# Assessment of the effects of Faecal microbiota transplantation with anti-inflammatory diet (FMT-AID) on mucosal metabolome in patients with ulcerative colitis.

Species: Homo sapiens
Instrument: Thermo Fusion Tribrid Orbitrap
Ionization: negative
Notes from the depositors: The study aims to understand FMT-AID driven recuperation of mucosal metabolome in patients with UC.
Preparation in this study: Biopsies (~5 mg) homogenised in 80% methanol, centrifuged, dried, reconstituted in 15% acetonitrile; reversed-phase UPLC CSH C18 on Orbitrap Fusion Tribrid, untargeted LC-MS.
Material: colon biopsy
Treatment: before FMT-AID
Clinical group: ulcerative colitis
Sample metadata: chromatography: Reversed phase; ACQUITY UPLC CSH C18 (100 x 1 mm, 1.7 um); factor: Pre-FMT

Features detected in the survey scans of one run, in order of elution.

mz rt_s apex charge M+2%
114.9897 353 1.4e4 - -
627.1223 353 1.0e4 - -
162.9338 353 1.0e4 - -
174.0560 353 9.7e3 - -
102.9486 353 7.0e3 - -
684.3038 354 5.9e4 1 -
91.0131 354 4.3e4 - -
173.5381 354 3.2e4 - -
484.2028 354 2.4e4 - -
245.1032 354 1.6e4 - -
681.2859 354 1.6e4 - -
403.2200 354 9.2e3 - -
208.9334 354 5.6e3 - -
410.1571 356 5.4e4 - -
146.9232 356 3.7e4 - -
196.0615 356 7.9e3 - -
253.9189 356 7.2e3 - -
257.9191 356 6.3e3 - -
325.8623 358 2.1e4 - -
289.8856 358 1.8e4 - -
328.1880 358 1.1e4 - -
138.0276 358 8.0e3 - -
100.0038 358 7.9e3 - -
342.1673 358 7.6e3 - -
357.0893 358 6.8e3 - -
138.0559 360 3.3e4 - -
232.1191 360 2.6e4 - -
281.1121 360 1.8e4 - -
182.0458 360 1.6e4 - -
138.9801 360 1.5e4 - -
222.9503 360 1.2e4 - -
169.0506 360 9.4e3 - -
150.9826 360 8.9e3 - -
472.2414 360 8.4e3 - -
109.0293 360 6.8e3 - -
427.8588 360 6.8e3 - -
265.8511 360 6.6e3 - -
178.9777 362 5.8e4 - -
205.0870 362 7.5e3 - -
132.0746 362 5.6e3 - -
207.0511 363 8.2e4 - -
119.9468 363 3.0e4 - -
232.9148 363 2.0e4 - -
286.9699 363 1.1e4 - -
256.0287 363 5.7e3 - -
356.1829 365 1.3e4 - -
174.9605 365 8.1e3 - -
305.0182 365 7.8e3 - -
433.8717 365 7.8e3 - -
132.0123 365 6.0e3 - -
157.0117 367 5.5e4 - -
91.0127 367 4.0e4 - -
189.0769 367 2.8e4 - -
90.9934 367 2.6e4 - -
166.9243 367 2.0e4 - -
211.9181 367 1.3e4 - -
529.2632 367 1.1e4 - -
336.8907 367 1.0e4 - -
465.5832 367 7.1e3 - -
100.9258 367 7.0e3 - -
309.8566 367 6.9e3 - -
357.8731 369 6.8e3 - -
137.9911 369 6.6e3 - -
170.8332 369 6.2e3 - -
190.9460 369 6.1e3 - -
220.0650 370 6.1e4 - -
302.1070 370 2.4e4 - -
295.1400 370 1.6e4 - -
89.0151 370 1.4e4 - -
112.9883 370 1.2e4 - -
426.5610 370 1.0e4 - -
116.9314 370 9.0e3 - -
103.0035 370 8.8e3 - -
212.9975 370 5.3e3 - -
174.8871 370 4.9e3 - -
90.9940 372 5.3e4 - -
146.9611 372 5.1e4 - -
112.9990 372 2.4e4 - -
488.1711 372 2.3e4 1 -
181.0506 372 1.4e4 - -
112.9723 372 1.1e4 - -
116.9146 372 9.3e3 - -
174.9306 372 7.7e3 - -
91.0136 374 3.3e4 - -
346.1159 374 3.3e4 - -
411.1273 374 2.4e4 - -
143.0712 374 1.8e4 - -
421.8836 374 1.4e4 - -
230.9970 374 9.0e3 - -
374.9066 374 8.3e3 - -
644.8516 374 7.8e3 - -
314.1724 374 7.6e3 - -
505.8359 374 6.1e3 - -
436.8772 374 6.0e3 - -
103.9201 374 5.7e3 - -
190.8883 374 5.6e3 - -
787.4580 376 3.6e4 1 -
274.0335 376 2.6e4 - -
500.3093 376 1.5e4 - -
178.0509 376 1.3e4 - -
73.9704 376 8.2e3 - -
208.9340 376 7.4e3 - -
298.1774 376 7.2e3 - -
336.8560 376 6.7e3 - -
195.0510 376 6.5e3 - -
458.0776 376 6.2e3 - -
564.3153 376 5.3e3 - -
413.2408 378 5.0e4 1 -
91.0130 378 4.6e4 - -
218.9824 378 2.2e4 - -
445.2306 378 2.1e4 - -
89.0334 378 1.3e4 - -
385.8739 378 1.3e4 - -
95.0249 378 9.3e3 - -
139.0399 378 8.2e3 - -
249.9640 378 7.3e3 - -
147.0661 378 6.8e3 - -
275.0176 378 6.2e3 - -
227.1290 378 4.7e3 - -
293.1145 379 5.9e4 - -
233.1032 379 3.3e4 - -
176.9603 379 1.7e4 - -
121.9439 379 1.1e4 - -
220.0253 379 9.5e3 - -
201.0769 379 9.2e3 - -
203.0925 379 8.5e3 - -
154.9750 379 7.0e3 - -
351.9049 379 6.6e3 - -
362.0510 379 5.3e3 - -
252.0879 381 7.0e4 - -
662.1578 381 1.0e4 - -
284.1618 381 9.5e3 - -
244.9479 381 6.1e3 - -
146.9232 383 3.8e4 - -
414.2136 383 1.2e4 - -
224.9993 383 9.4e3 - -
163.8973 383 9.3e3 - -
90.7729 383 7.5e3 - -
354.9574 383 7.1e3 - -
146.9829 383 6.7e3 - -
175.0611 385 1.2e4 - -
379.0505 385 1.1e4 - -
111.0814 385 8.6e3 - -
327.8594 385 8.6e3 - -
132.8677 386 1.5e4 - -
252.9035 386 9.2e3 - -
222.9473 386 7.9e3 - -
160.8926 386 7.1e3 - -
225.0170 386 6.7e3 - -
439.8887 386 6.4e3 - -
224.0565 388 2.2e4 - -
193.9519 388 1.4e4 - -
179.0713 388 5.1e3 - -
304.9141 390 6.4e4 - -
112.9990 390 1.8e4 - -
316.5318 390 1.1e4 - -
502.1182 390 9.5e3 - -
134.8649 390 7.6e3 - -
240.9288 390 6.7e3 - -
185.9112 390 5.8e3 - -
872.4856 392 5.3e4 1 -
372.9016 392 4.5e4 - -
375.8781 392 1.9e4 - -
338.9684 392 6.6e3 - -
576.8641 393 1.5e4 - -
326.2087 393 9.9e3 - -
180.8996 393 8.2e3 - -
184.9930 393 7.6e3 - -
149.0455 393 6.6e3 - -
173.1183 393 6.5e3 - -
146.9232 395 3.8e4 - -
210.0408 395 2.3e4 - -
421.0132 395 2.0e4 - -
259.9339 395 1.3e4 - -
150.9827 395 8.4e3 - -
231.8714 395 7.3e3 - -
337.8883 395 7.0e3 - -
330.2037 395 6.8e3 - -
446.5641 395 5.7e3 - -
170.8332 395 5.6e3 - -
312.1567 397 7.3e4 - -
758.8694 397 7.1e4 2 -
206.9727 397 4.0e4 - -
514.8935 397 2.4e4 - -
237.9078 397 1.0e4 - -
71.0136 397 1.0e4 - -
192.9935 397 8.3e3 - -
324.0040 397 7.3e3 - -
427.8588 397 6.2e3 - -
181.0501 397 5.7e3 - -
228.9603 399 1.8e4 - -
261.1247 399 1.0e4 - -
205.0354 399 1.0e4 - -
769.8605 399 1.0e4 - -
330.8993 399 8.6e3 - -
127.0035 399 6.9e3 - -
280.0829 399 6.8e3 - -
201.9062 399 6.7e3 - -
199.0013 399 6.3e3 - -
159.9792 399 5.8e3 - -
650.7916 401 4.1e4 2 -
262.0334 401 3.3e4 - -
229.8743 401 2.1e4 - -
389.0411 401 1.7e4 - -
458.0777 401 9.4e3 - -
104.9288 401 4.9e3 - -
161.0818 402 8.5e4 - -
402.1343 402 6.4e4 1 -
90.9936 402 4.4e4 - -
91.0011 402 3.0e4 - -
818.8907 402 2.9e4 2 -
279.0237 402 2.3e4 - -
177.9570 402 2.1e4 - -
219.9516 402 2.0e4 - -
180.0302 402 1.9e4 - -
150.0559 402 1.5e4 - -
268.8686 402 1.1e4 - -
200.9863 402 7.2e3 - -
324.8823 402 7.0e3 - -
172.0615 402 6.4e3 - -
162.0488 402 5.9e3 - -
256.0803 404 1.5e4 - -
222.9502 404 1.5e4 - -
160.0695 404 1.3e4 - -
118.9326 404 1.3e4 - -
197.9632 404 8.5e3 - -
234.9119 404 6.6e3 - -
336.8562 404 5.9e3 - -
178.9490 406 3.1e4 - -
240.0807 406 8.0e3 - -
73.0293 406 7.7e3 - -
417.2358 406 6.7e3 - -
330.0210 406 6.1e3 - -
111.0450 406 5.5e3 - -
149.0243 408 3.7e4 - -
118.0409 408 1.5e4 - -
437.2043 408 1.0e4 - -
233.1031 408 1.0e4 - -
283.9134 408 6.9e3 - -
644.8514 408 6.4e3 - -
151.0226 408 6.1e3 - -
175.0975 409 2.4e4 - -
342.1673 409 6.6e3 - -
326.2087 409 5.8e3 - -
196.9219 409 5.6e3 - -
531.2788 411 3.6e4 - -
435.1341 411 2.3e4 - -
196.9854 411 1.3e4 - -
413.2045 411 1.3e4 - -
174.9605 411 1.0e4 - -
137.0355 411 7.6e3 - -
208.9345 411 7.2e3 - -
259.1301 413 1.3e4 - -
267.0723 413 7.9e3 - -
520.9105 413 7.2e3 - -
191.0197 413 7.1e3 - -
91.0129 415 5.1e4 - -
146.9232 415 3.6e4 - -
261.0076 415 1.3e4 - -
259.1188 415 1.1e4 - -
244.9479 415 7.4e3 - -
488.1711 417 8.5e4 1 -
256.9553 417 3.4e4 - -
438.5666 417 1.6e4 - -
510.1530 417 1.4e4 - -
203.0925 417 1.1e4 - -
271.9295 417 1.1e4 - -
458.8619 417 9.3e3 - -
112.9885 417 6.4e3 - -
265.8510 417 5.5e3 - -
324.0584 418 1.7e4 - -
344.1829 418 9.4e3 - -
172.0615 418 6.8e3 - -
154.0145 420 1.9e4 - -
300.9024 420 1.4e4 - -
213.0769 420 9.5e3 - -
150.9827 420 8.0e3 - -
243.1240 420 8.0e3 - -
171.9863 420 6.5e3 - -
205.0870 420 6.2e3 - -
91.0129 422 4.4e4 - -
652.2953 422 3.0e4 1 -
220.0616 422 1.9e4 - -
316.1879 422 1.8e4 - -
166.0590 422 7.5e3 - -
231.8714 422 7.0e3 - -
208.9346 422 6.7e3 - -
174.8871 422 6.4e3 - -
394.1622 424 3.2e4 - -
90.9950 424 2.6e4 - -
193.0142 424 1.6e4 - -
196.9853 424 1.2e4 - -
784.4943 424 9.8e3 - -
228.1242 424 6.3e3 - -
104.0207 424 6.3e3 - -
257.9192 424 6.1e3 - -
258.0385 425 1.7e4 - -
363.1200 425 1.4e4 - -
358.1986 425 1.2e4 - -
139.0399 425 7.5e3 - -
351.9049 425 6.9e3 - -
84.9905 425 6.8e3 - -
241.1195 427 4.1e4 - -
241.0654 427 2.4e4 - -
615.3475 427 2.4e4 - -
324.5294 427 1.6e4 - -
330.2037 427 1.5e4 - -
233.0069 427 1.5e4 - -
172.9579 427 1.1e4 - -
159.9792 427 6.9e3 - -
132.9483 427 5.7e3 - -
644.8515 427 5.6e3 - -
209.0819 429 4.7e4 - -
91.0133 429 3.6e4 - -
269.1033 429 1.5e4 - -
602.3159 429 1.1e4 - -
125.0355 429 9.9e3 - -
209.0456 429 8.7e3 - -
173.1183 429 7.9e3 - -
302.8993 429 6.7e3 - -
344.0404 429 6.7e3 - -
277.8769 429 6.5e3 - -
198.0408 429 6.4e3 - -
90.9082 429 6.3e3 - -
421.1368 431 2.4e4 - -
517.1977 431 1.3e4 - -
292.9869 431 8.5e3 - -
109.0293 431 4.8e3 - -
91.0129 433 4.8e4 - -
331.1764 433 2.3e4 - -
243.9470 433 1.6e4 - -
784.1503 433 6.7e3 - -
325.9013 433 6.2e3 - -
373.2094 434 4.9e4 - -
353.1583 434 1.9e4 - -
257.1032 434 8.2e3 - -
146.9232 436 4.1e4 - -
293.1145 436 2.9e4 - -
216.0490 436 2.4e4 - -
112.9990 436 1.9e4 - -
528.2291 436 1.6e4 - -
174.9514 436 1.6e4 - -
406.1357 436 1.3e4 - -
261.0295 436 1.2e4 - -
289.9343 436 1.1e4 - -
248.0777 436 8.3e3 - -
185.9112 436 6.5e3 - -
91.0990 436 5.8e3 - -
224.0929 438 5.4e4 - -
199.0588 438 5.4e4 - -
495.2099 438 3.1e4 - -
239.0926 438 2.5e4 - -
215.0926 438 1.7e4 - -
246.9366 438 9.0e3 - -
139.0035 438 8.7e3 - -
85.0657 438 8.2e3 - -
379.9220 438 6.7e3 - -
164.0716 438 6.6e3 - -
100.0038 440 6.1e3 - -
147.0662 440 5.6e3 - -
153.0556 440 5.3e3 - -
130.9835 440 5.2e3 - -
225.1133 441 9.7e4 1 -
744.3906 441 5.0e4 1 -
696.3581 441 2.7e4 1 -
175.0975 441 1.5e4 - -
276.0991 441 1.0e4 - -
598.3213 441 7.7e3 - -
95.0249 441 6.8e3 - -
321.1557 441 6.6e3 - -
162.0488 441 6.2e3 - -
68.9955 441 5.6e3 - -
182.0822 441 5.4e3 - -
528.2679 443 4.2e4 - -
385.0931 443 3.1e4 - -
91.0134 443 2.8e4 - -
377.1244 443 1.9e4 - -
306.9377 443 1.6e4 - -
322.1662 443 1.5e4 - -
448.1462 443 9.1e3 - -
205.0870 443 6.4e3 - -
188.0353 443 5.6e3 - -
90.9940 445 4.7e4 - -
112.9990 445 1.9e4 - -
506.1895 445 1.9e4 - -
203.0925 445 1.7e4 - -
922.4653 445 1.0e4 - -
112.9723 445 9.5e3 - -
217.1082 445 9.2e3 - -
131.9473 445 7.4e3 - -
174.9307 445 6.6e3 - -
845.8872 447 3.4e4 2 -
174.0020 447 3.2e4 - -
659.3627 447 2.8e4 - -
436.1729 447 1.8e4 - -
234.9119 447 5.9e3 - -
248.1042 449 5.8e4 - -
445.2130 449 2.9e4 - -
172.0978 449 2.5e4 - -
186.1135 450 9.6e4 1 -
